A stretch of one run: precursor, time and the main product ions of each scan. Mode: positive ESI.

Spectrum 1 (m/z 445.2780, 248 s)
445.277[1000]
417.731[89]
411.050[86]
409.141[123]
372.227[83]
278.131[96]
267.155[80]
219.174[77]
209.111[74]
186.879[80]

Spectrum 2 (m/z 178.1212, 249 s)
178.121[1000]
172.953[55]
138.969[82]
136.930[120]
131.086[65]
131.000[93]
130.906[93]
119.046[485]
91.053[213]
88.077[96]

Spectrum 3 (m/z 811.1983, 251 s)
811.205[1000]
753.965[80]
743.003[68]
566.154[66]
512.143[70]
441.774[88]
431.057[84]
260.992[68]
106.026[325]
79.035[66]

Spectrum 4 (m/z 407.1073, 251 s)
407.112[96]
401.121[41]
349.067[44]
297.028[53]
229.060[56]
149.129[38]
146.959[44]
125.043[68]
124.039[1000]
106.029[436]

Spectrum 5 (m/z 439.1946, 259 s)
437.181[944]
429.029[1000]
421.150[661]
393.428[963]
379.162[944]
352.044[754]
319.164[754]
152.014[641]
122.026[698]
97.070[812]

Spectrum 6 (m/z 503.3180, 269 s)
503.320[1000]
442.015[76]
413.177[62]
383.103[60]
293.142[70]
273.155[70]
201.162[83]
189.028[104]
167.055[70]
99.990[89]

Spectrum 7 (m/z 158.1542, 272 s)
158.156[1000]
150.992[123]
139.961[99]
135.968[150]
131.970[75]
119.050[116]
116.976[123]
115.961[78]
97.066[123]

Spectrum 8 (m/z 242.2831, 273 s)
242.280[1000]
228.907[54]
205.157[111]
201.080[101]
183.159[107]
179.142[77]
177.090[107]
161.133[77]
155.976[60]
97.099[97]

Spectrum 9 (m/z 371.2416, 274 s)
371.242[1000]
369.233[122]
350.885[125]
329.800[108]
325.024[92]
311.955[92]
289.948[92]
209.977[97]
200.012[89]
177.129[108]

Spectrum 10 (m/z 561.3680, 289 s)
561.360[1000]
559.320[95]
518.142[59]
425.220[75]
404.133[59]
358.206[102]
309.193[57]
295.042[57]
177.127[57]
156.062[59]

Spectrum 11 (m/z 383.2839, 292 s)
381.188[31]
366.262[41]
365.255[103]
173.144[32]
172.141[94]
171.138[1000]

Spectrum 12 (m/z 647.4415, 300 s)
647.439[179]
629.407[139]
507.274[38]
177.113[43]
173.143[42]
172.141[101]
171.138[1000]
133.084[56]
89.060[66]

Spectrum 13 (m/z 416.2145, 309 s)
135.080[145]
120.089[115]
119.085[1000]
107.083[61]

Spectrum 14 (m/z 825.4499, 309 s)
788.304[85]
779.392[93]
503.879[65]
438.198[281]
437.194[1000]
412.200[65]
411.216[152]
351.224[67]
303.115[144]
127.073[69]

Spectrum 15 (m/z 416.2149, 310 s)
135.079[129]
133.064[31]
120.088[113]
119.085[1000]
107.085[33]

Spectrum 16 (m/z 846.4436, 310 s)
438.198[162]
437.259[39]
437.192[443]
432.238[253]
416.212[195]
415.213[1000]
281.136[102]
135.079[228]
129.053[88]
119.085[438]

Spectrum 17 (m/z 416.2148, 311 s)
135.079[107]
120.089[100]
119.085[1000]

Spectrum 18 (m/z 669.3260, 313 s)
589.988[64]
478.191[56]
447.093[68]
411.200[60]
358.151[231]
357.147[1000]
355.126[83]
336.170[95]
285.096[60]
155.100[87]

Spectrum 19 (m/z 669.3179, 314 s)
669.312[95]
647.488[67]
572.346[62]
489.354[60]
360.256[54]
358.149[189]
357.147[1000]
335.163[103]
217.088[59]
165.124[54]

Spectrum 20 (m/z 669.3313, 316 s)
667.321[79]
489.329[81]
415.986[65]
405.114[110]
359.151[144]
358.155[312]
357.147[1000]
355.132[69]
353.170[73]
207.056[73]

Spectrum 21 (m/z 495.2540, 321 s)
495.250[1000]
493.245[178]
438.214[132]
437.209[188]
419.171[139]
378.242[129]
315.194[132]
305.172[132]
175.152[122]
93.073[122]

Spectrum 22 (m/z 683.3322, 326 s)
640.004[82]
375.144[72]
374.174[79]
372.167[175]
371.161[1000]
358.149[91]
357.144[916]
329.217[101]
159.114[72]
113.067[79]

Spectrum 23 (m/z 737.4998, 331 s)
737.501[1000]
734.369[29]
699.322[29]
699.289[41]
657.306[31]
636.690[31]
600.199[29]
446.143[32]
297.181[32]
213.106[31]

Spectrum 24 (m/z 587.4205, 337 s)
587.415[86]
585.275[35]
584.273[52]
570.394[35]
569.387[116]
200.174[171]
199.169[1000]
133.084[65]
89.058[59]

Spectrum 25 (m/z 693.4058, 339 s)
693.407[1000]
691.479[151]
691.382[83]
635.405[104]
371.153[208]
363.166[122]
280.148[86]
199.174[86]
171.014[89]
95.082[89]

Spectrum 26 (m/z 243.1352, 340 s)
227.191[625]
226.179[750]
207.136[625]
85.099[1000]

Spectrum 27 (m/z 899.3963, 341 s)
899.391[1000]
897.414[201]
896.435[133]
840.376[167]
839.398[191]
837.378[147]
817.235[140]
529.191[116]
295.205[140]
129.070[116]

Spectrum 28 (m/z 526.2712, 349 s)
526.272[1000]
466.249[142]
465.246[477]
463.271[201]
405.221[161]
345.203[245]
285.184[105]
203.179[145]
133.098[127]
119.085[124]

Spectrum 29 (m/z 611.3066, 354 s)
611.307[1000]
609.324[425]
609.270[57]
552.286[98]
551.282[208]
549.310[46]
492.271[87]
491.262[134]
229.196[43]
131.084[46]

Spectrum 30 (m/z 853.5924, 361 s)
853.583[1000]
838.474[57]
832.128[59]
683.410[59]
385.168[119]
351.228[56]
222.139[74]
178.119[61]
176.123[54]
173.138[50]

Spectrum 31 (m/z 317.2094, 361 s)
317.208[1000]
315.232[95]
315.183[85]
254.245[66]
241.188[46]
219.209[49]
212.233[44]
200.137[58]
125.096[44]
83.041[51]

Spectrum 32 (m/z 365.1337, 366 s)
365.138[1000]
363.250[72]
342.180[92]
307.187[77]
300.889[72]
182.039[123]
177.163[83]
87.040[63]
83.048[69]
80.947[63]

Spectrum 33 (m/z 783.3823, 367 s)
783.376[1000]
781.395[439]
723.354[272]
664.345[89]
663.334[139]
661.352[84]
603.322[91]
424.253[127]
185.134[92]
155.082[96]

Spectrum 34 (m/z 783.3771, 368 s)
783.375[1000]
781.396[321]
725.362[60]
724.367[120]
723.364[231]
721.376[86]
663.341[167]
483.273[156]
423.251[77]
421.260[57]

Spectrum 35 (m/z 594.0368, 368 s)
594.041[751]
407.204[400]
232.130[453]
227.199[418]
177.113[484]
166.089[413]
144.078[449]
133.085[1000]
121.063[858]
89.058[973]

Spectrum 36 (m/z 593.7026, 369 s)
593.699[822]
588.679[330]
588.023[261]
451.231[281]
407.207[287]
227.195[284]
188.104[264]
177.112[386]
133.085[479]
89.058[1000]

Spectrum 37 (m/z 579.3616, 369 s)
573.342[311]
451.226[292]
221.137[449]
199.124[352]
177.109[389]
175.100[363]
144.077[375]
133.085[1000]
89.058[843]
85.099[311]

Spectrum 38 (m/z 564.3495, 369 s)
564.342[512]
557.340[434]
407.218[415]
247.201[502]
177.113[1000]
166.090[585]
124.080[551]
121.063[678]
89.058[922]
85.100[615]

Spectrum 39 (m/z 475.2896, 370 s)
475.290[1000]
473.312[70]
472.275[45]
464.302[48]
377.205[30]
228.203[53]
227.202[500]
210.113[41]
133.082[51]
89.059[116]

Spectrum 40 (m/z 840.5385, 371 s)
840.536[1000]
839.006[13]
838.497[44]
837.998[47]
837.584[20]
837.505[47]
836.583[17]
639.351[24]
228.203[13]
227.200[44]

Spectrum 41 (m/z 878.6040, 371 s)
878.604[495]
861.577[32]
683.381[35]
228.203[133]
227.200[1000]
133.083[81]
109.103[34]
89.060[50]

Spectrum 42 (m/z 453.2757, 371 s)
453.277[1000]
450.774[26]
265.165[32]
228.202[77]
227.201[460]
184.174[49]
183.176[49]
177.113[49]
133.084[118]
122.070[29]

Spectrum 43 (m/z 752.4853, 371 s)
752.485[1000]
750.458[25]
749.950[61]
749.449[61]
551.299[34]
228.202[15]
227.199[16]
89.057[17]

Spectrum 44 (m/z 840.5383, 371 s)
840.538[1000]
838.005[14]
837.504[27]
228.204[32]
227.201[31]

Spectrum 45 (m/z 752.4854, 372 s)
752.487[1000]
749.950[18]
749.452[31]
551.308[20]
228.202[15]
227.201[24]

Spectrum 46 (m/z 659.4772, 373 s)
659.477[152]
642.451[31]
641.447[86]
463.252[31]
228.203[150]
227.200[1000]
133.086[64]
89.059[58]

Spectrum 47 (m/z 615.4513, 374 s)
615.450[180]
598.424[53]
597.420[164]
228.203[150]
227.200[1000]
133.085[50]
89.059[36]

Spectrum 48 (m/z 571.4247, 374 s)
571.425[86]
554.398[36]
553.395[133]
228.204[132]
227.200[1000]
133.085[38]
89.060[38]

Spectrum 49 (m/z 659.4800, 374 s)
659.477[141]
641.449[83]
228.203[154]
227.200[1000]
133.085[53]
89.059[54]

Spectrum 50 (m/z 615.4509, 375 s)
615.450[139]
598.424[41]
597.421[128]
228.204[148]
227.200[1000]
133.086[54]
89.059[40]

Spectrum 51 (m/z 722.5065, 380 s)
722.509[1000]
720.422[253]
719.488[191]
666.355[182]
665.347[441]
663.370[212]
605.337[240]
485.285[186]
165.089[169]
133.086[381]

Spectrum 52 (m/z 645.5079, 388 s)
643.406[71]
561.340[60]
527.394[61]
380.814[53]
363.191[55]
347.267[55]
346.244[248]
345.238[1000]
234.068[52]
97.053[61]

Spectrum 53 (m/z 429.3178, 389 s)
429.318[1000]
389.250[47]
374.306[61]
358.235[60]
324.336[119]
319.312[47]
309.182[54]
201.082[49]
169.101[52]
85.065[54]

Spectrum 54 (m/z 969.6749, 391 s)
969.670[1000]
967.445[332]
965.488[99]
913.476[94]
847.411[92]
547.318[84]
487.273[106]
433.327[89]
345.238[102]
175.135[111]

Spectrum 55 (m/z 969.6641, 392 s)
969.674[1000]
967.449[144]
966.573[76]
965.718[64]
965.464[67]
574.293[122]
553.339[62]
544.093[66]
339.220[58]
235.113[67]

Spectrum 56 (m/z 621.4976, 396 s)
322.243[214]
321.240[1000]

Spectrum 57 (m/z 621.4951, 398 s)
540.004[31]
322.244[196]
321.240[1000]

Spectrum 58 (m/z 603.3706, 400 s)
603.376[1000]
601.384[112]
601.342[46]
600.418[73]
600.341[65]
315.155[41]
306.074[61]
255.230[58]
241.199[43]
89.060[48]

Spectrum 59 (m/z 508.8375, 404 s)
507.295[521]
491.354[86]
387.249[151]
256.265[95]
256.235[481]
255.231[574]
232.143[98]
227.199[1000]
219.109[88]
199.093[81]

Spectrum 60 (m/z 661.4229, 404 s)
659.509[1000]
658.508[823]
658.378[646]
586.368[481]
405.296[519]
341.202[544]
285.255[582]
203.179[557]
133.088[734]
130.076[532]

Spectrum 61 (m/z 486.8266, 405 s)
485.274[222]
315.720[97]
256.231[165]
255.233[1000]
211.204[103]
188.104[135]
187.927[100]
187.141[119]
133.083[122]
89.059[168]

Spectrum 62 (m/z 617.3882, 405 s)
617.392[1000]
558.014[320]
540.007[547]
477.992[355]
455.979[270]
393.977[481]
331.950[269]
274.933[332]
254.926[267]
245.936[275]

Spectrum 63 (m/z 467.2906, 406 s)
467.294[1000]
465.280[44]
258.004[38]
256.233[97]
255.233[308]
228.203[48]
228.112[33]
227.200[68]
133.084[86]
131.068[38]

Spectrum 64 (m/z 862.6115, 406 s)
862.607[346]
846.602[65]
256.236[236]
255.232[1000]
211.206[39]
177.115[30]
133.087[73]
89.059[90]

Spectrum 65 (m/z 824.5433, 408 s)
824.545[1000]
821.604[17]
820.593[23]
595.332[25]

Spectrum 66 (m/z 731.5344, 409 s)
731.534[128]
713.508[58]
256.235[179]
255.232[1000]
133.085[67]
89.059[72]

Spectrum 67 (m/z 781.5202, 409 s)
781.519[116]
779.514[1000]

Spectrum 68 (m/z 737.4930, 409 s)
737.490[103]
735.487[1000]

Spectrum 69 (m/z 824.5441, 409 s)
824.539[1000]
820.577[25]
763.378[26]
619.898[25]
596.328[19]
551.309[16]
313.233[16]
255.234[20]
244.143[15]
89.047[21]

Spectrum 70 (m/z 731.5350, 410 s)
731.535[252]
714.511[41]
713.508[104]
256.235[193]
255.231[1000]
133.085[71]
89.059[52]

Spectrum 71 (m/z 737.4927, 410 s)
737.495[118]
735.488[1000]

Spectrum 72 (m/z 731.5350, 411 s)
731.537[132]
714.517[35]
713.503[57]
507.274[40]
256.236[165]
255.232[1000]
133.085[52]
89.058[66]

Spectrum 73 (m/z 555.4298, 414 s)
555.429[68]
538.402[49]
537.400[136]
256.236[164]
255.231[1000]
133.084[33]

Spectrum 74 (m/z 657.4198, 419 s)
657.420[1000]
655.373[31]
559.387[36]
509.275[31]
503.275[48]
285.268[29]
241.104[36]
227.197[49]
179.115[30]
119.084[59]

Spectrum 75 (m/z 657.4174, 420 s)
657.417[1000]
593.297[43]
519.289[100]
503.288[53]
372.250[42]
277.112[41]
199.134[88]
197.112[43]
89.057[42]
87.047[50]

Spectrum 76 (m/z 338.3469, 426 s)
338.345[1000]
321.316[120]
304.308[114]
273.270[151]
264.091[89]
205.192[77]
135.115[86]
126.134[92]
83.087[83]
76.073[92]

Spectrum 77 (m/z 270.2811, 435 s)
270.279[1000]
254.255[65]
228.233[189]
214.211[58]
160.119[35]
148.088[35]
102.088[33]
97.099[56]

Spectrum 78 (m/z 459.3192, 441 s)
457.323[262]
414.352[221]
284.262[192]
283.263[1000]
240.251[221]
221.143[209]
219.116[209]
133.090[401]
109.102[215]
89.061[355]

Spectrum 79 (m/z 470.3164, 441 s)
468.423[343]
468.363[293]
468.299[300]
467.770[314]
467.546[386]
284.274[314]
283.262[1000]
189.112[393]
182.130[343]
95.105[293]

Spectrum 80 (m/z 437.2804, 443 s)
437.286[1000]
435.309[123]
377.265[193]
303.121[129]
284.263[239]
283.266[172]
238.181[107]
188.052[104]
99.037[110]
89.058[117]

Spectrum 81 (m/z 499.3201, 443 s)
499.327[1000]
497.350[140]
496.585[79]
441.319[79]
354.256[101]
322.278[110]
275.974[101]
245.201[76]
234.177[79]
204.763[82]

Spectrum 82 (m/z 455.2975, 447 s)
455.293[1000]
453.333[108]
446.840[137]
413.223[91]
395.796[108]
356.693[118]
325.671[85]
322.033[78]
315.279[98]
119.080[78]

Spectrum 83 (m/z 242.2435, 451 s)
225.032[848]
86.103[1000]
85.101[939]
84.080[636]

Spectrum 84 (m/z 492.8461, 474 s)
490.295[155]
456.254[138]
313.264[125]
312.297[167]
311.295[1000]
267.266[193]
177.109[176]
142.057[117]
133.083[134]
98.981[134]

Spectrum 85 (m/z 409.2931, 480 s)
409.294[1000]
407.333[120]
300.797[56]
270.033[40]
215.851[61]
155.140[47]
83.086[56]

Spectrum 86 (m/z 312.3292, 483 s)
312.326[1000]
310.723[39]
310.309[114]
289.688[51]
276.181[44]
270.276[58]
269.134[41]
209.121[48]
109.101[68]
88.077[102]

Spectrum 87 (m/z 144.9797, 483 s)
144.983[252]
133.958[37]
131.960[547]
123.961[42]
121.965[1000]
103.954[42]

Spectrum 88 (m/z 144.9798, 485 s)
144.980[134]
131.959[264]
121.966[1000]

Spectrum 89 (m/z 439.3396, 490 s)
439.339[1000]
437.230[16]
403.327[13]
378.181[23]
269.096[19]
239.155[24]
201.138[34]
187.076[16]
139.146[19]
98.983[19]

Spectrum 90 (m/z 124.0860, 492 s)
124.087[1000]
123.965[143]
123.094[55]

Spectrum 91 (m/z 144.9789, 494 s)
144.982[364]
131.961[771]
123.961[37]
122.965[31]
121.965[1000]

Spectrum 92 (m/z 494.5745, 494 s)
451.066[767]
431.350[800]
381.147[666]
316.971[833]
286.812[567]
270.316[767]
153.128[666]
146.086[1000]
133.076[733]
123.115[933]

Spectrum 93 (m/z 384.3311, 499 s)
384.329[1000]
361.121[70]
341.187[60]
338.341[101]
321.326[74]
269.808[66]
213.865[64]
191.179[76]
184.175[78]
97.098[62]

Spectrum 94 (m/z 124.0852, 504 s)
124.086[1000]
107.059[43]
84.062[46]

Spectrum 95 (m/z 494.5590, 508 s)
494.564[1000]
493.047[49]
449.326[52]
384.324[52]
283.180[52]
239.142[64]
196.957[64]
157.124[42]
125.096[64]
121.100[42]

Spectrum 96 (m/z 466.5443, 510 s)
340.248[596]
332.194[571]
327.201[571]
299.059[571]
219.078[596]
170.160[1000]
111.116[571]
108.085[762]
99.083[786]
85.101[714]

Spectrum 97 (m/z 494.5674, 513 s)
494.566[1000]
492.550[80]
477.069[39]
375.249[40]
267.050[50]
251.295[58]
247.110[43]
200.803[36]
187.038[81]
177.160[41]

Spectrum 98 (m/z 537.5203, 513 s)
534.559[114]
299.306[173]
283.284[212]
282.279[1000]
281.292[118]
233.183[157]
210.182[124]
208.124[108]
175.134[216]
117.091[320]

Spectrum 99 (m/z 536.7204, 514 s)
311.301[195]
299.311[358]
282.281[1000]
281.295[171]
273.185[188]
186.124[150]
175.131[191]
149.049[150]
117.092[348]
99.080[198]

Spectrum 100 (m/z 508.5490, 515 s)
508.543[1000]
398.021[31]
369.357[34]
270.312[49]
256.262[127]
243.846[37]
242.285[41]
233.175[33]
187.078[36]
175.122[54]

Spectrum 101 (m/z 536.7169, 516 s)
534.585[99]
476.243[104]
299.311[305]
282.280[1000]
219.191[93]
215.142[155]
186.122[353]
137.105[85]
115.076[251]
87.042[212]

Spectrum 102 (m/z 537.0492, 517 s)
299.301[186]
283.286[379]
282.278[1000]
281.293[308]
273.189[316]
233.173[269]
175.132[379]
133.086[217]
117.092[289]
81.029[229]

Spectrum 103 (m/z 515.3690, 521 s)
512.505[1000]
512.372[451]
472.722[216]
402.728[235]
290.825[226]
147.100[255]
145.062[373]
98.983[235]
97.062[255]
87.044[461]

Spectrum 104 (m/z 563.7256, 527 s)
561.325[1000]
438.291[184]
310.313[187]
302.207[267]
299.314[197]
282.278[363]
281.296[163]
175.130[160]
117.090[403]
81.030[144]

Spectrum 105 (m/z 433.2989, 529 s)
433.298[584]
431.352[116]
249.075[96]
215.001[103]
194.997[194]
178.998[126]
166.988[98]
164.988[100]
109.101[82]
98.982[1000]

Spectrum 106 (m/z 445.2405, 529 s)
445.244[1000]
443.325[491]
443.265[109]
399.246[177]
336.322[126]
315.136[112]
208.127[103]
191.184[94]
162.909[150]
151.009[88]

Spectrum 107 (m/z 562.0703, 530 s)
559.534[465]
559.384[1000]
310.313[665]
291.219[303]
282.277[432]
267.175[264]
244.166[316]
233.170[258]
117.089[368]
99.081[426]

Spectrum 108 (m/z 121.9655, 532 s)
121.964[1000]
80.935[54]

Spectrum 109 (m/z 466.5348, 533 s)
466.535[1000]
450.105[61]
310.071[73]
296.123[73]
287.199[63]
286.807[61]
240.153[57]
227.042[69]
135.114[54]
89.057[50]

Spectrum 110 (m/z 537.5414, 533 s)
537.536[442]
535.561[151]
534.563[220]
477.289[95]
421.213[98]
365.167[119]
299.298[172]
282.281[1000]
253.037[240]
191.006[92]

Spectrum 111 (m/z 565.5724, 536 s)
565.568[1000]
563.376[264]
562.338[222]
311.313[185]
310.310[702]
283.278[137]
282.281[644]
281.302[132]
233.161[185]
117.088[229]

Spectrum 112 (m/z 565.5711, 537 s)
565.564[1000]
562.329[141]
328.338[97]
311.312[128]
310.310[795]
309.325[121]
282.279[695]
281.298[108]
175.128[77]
117.090[111]

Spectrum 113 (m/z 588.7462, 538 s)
586.062[935]
585.555[717]
558.023[804]
531.250[1000]
475.189[783]
409.270[739]
400.764[630]
217.185[717]
186.123[630]
131.082[783]

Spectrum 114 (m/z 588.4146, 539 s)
586.066[523]
545.349[615]
458.297[554]
393.974[492]
229.150[538]
217.199[538]
215.138[492]
117.092[815]
101.097[1000]
90.975[492]

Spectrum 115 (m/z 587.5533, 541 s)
587.548[1000]
586.050[86]
566.316[80]
564.587[64]
418.776[60]
388.259[68]
291.150[71]
233.177[62]
215.144[73]
186.125[69]

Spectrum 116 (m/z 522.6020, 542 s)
522.598[1000]
520.554[38]
519.575[32]
360.032[36]
358.816[58]
284.804[32]
217.160[45]
190.904[112]
171.132[35]
87.042[39]

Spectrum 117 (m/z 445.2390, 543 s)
445.241[1000]
443.331[320]
443.299[320]
341.183[108]
305.191[79]
291.249[98]
265.211[92]
200.094[79]
141.166[89]
135.016[98]

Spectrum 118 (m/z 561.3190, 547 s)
559.377[59]
327.336[89]
311.313[39]
310.311[900]
309.324[154]
299.306[126]
283.280[53]
282.279[1000]
281.295[101]

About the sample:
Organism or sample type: Homo sapiens
Mass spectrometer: maXis impact HD
Run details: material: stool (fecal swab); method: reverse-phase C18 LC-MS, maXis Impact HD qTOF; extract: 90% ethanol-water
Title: American Gut Phase 1 - Metabolomics
Repository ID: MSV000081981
